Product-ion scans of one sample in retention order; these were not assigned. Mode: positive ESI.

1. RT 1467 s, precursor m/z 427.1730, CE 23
  [170.8429, 16%]
  [202.0778, 100%]
  [203.0820, 17%]
  [209.7558, 18%]
  [220.8478, 15%]
  [228.9696, 26%]
  [317.8273, 17%]
  [427.1734, 82%]

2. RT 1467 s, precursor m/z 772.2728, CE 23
  [80.9481, 22%]
  [148.8844, 18%]
  [170.8357, 17%]
  [202.0777, 100%]
  [212.1512, 19%]
  [293.2239, 20%]
  [306.1598, 18%]
  [425.0400, 15%]
  [504.5453, 19%]
  [572.2200, 17%]
  [768.2269, 17%]

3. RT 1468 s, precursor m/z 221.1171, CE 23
  [52.0720, 4%]
  [67.9116, 5%]
  [78.0330, 4%]
  [90.9767, 23%]
  [221.1171, 100%]

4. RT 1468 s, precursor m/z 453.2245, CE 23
  [55.9809, 22%]
  [78.0156, 22%]
  [228.9659, 100%]
  [236.0856, 20%]
  [279.3351, 22%]
  [285.2223, 21%]
  [453.2237, 65%]

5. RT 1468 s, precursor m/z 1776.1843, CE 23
  [161.3533, 76%]
  [190.5793, 83%]
  [577.6420, 89%]
  [663.2126, 91%]
  [1348.9762, 91%]
  [1773.6715, 100%]

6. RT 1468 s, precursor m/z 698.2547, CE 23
  [76.9871, 73%]
  [95.9275, 74%]
  [187.0664, 78%]
  [201.9366, 72%]
  [221.0846, 100%]
  [243.7431, 72%]
  [246.9448, 78%]
  [449.7608, 74%]
  [476.1020, 69%]
  [500.3747, 77%]

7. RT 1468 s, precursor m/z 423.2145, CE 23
  [92.8794, 6%]
  [126.9325, 6%]
  [228.9636, 10%]
  [370.3241, 7%]
  [383.2387, 7%]
  [423.2130, 100%]

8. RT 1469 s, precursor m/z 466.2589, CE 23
  [124.1532, 95%]
  [129.0025, 78%]
  [286.9848, 86%]
  [379.0667, 98%]
  [412.2857, 100%]
  [419.0390, 86%]

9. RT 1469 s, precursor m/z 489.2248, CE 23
  [65.0362, 6%]
  [88.9782, 6%]
  [157.1051, 5%]
  [171.1572, 5%]
  [270.9815, 5%]
  [309.7794, 5%]
  [326.3916, 5%]
  [370.8864, 5%]
  [415.9804, 5%]
  [489.2245, 100%]

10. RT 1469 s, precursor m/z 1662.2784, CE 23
  [387.9959, 94%]
  [500.1380, 94%]
  [520.3734, 95%]
  [554.2458, 93%]
  [659.9254, 100%]

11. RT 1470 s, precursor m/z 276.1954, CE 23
  [84.0209, 37%]
  [88.9781, 31%]
  [102.1292, 33%]
  [148.8677, 31%]
  [150.8863, 33%]
  [228.9593, 100%]
  [228.9750, 50%]
  [234.1854, 48%]
  [276.1952, 58%]

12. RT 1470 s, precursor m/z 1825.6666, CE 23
  [168.3877, 96%]
  [203.9999, 86%]
  [204.3940, 83%]
  [228.9672, 94%]
  [433.6326, 80%]
  [478.3692, 100%]
  [506.7977, 79%]
  [533.2286, 97%]
  [690.3522, 99%]
  [789.6259, 96%]

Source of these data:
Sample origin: Homo sapiens
Instrument: Thermo Orbitrap Exploris 240
Study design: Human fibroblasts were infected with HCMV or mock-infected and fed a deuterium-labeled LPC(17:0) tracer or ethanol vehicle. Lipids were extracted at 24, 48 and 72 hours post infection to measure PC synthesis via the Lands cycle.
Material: cultured fibroblast cells
Treatment: HCMV infection (TB40/E-GFP)
Strain: HFF-hTERT fibroblasts
Time: 24 hours post infection
Project: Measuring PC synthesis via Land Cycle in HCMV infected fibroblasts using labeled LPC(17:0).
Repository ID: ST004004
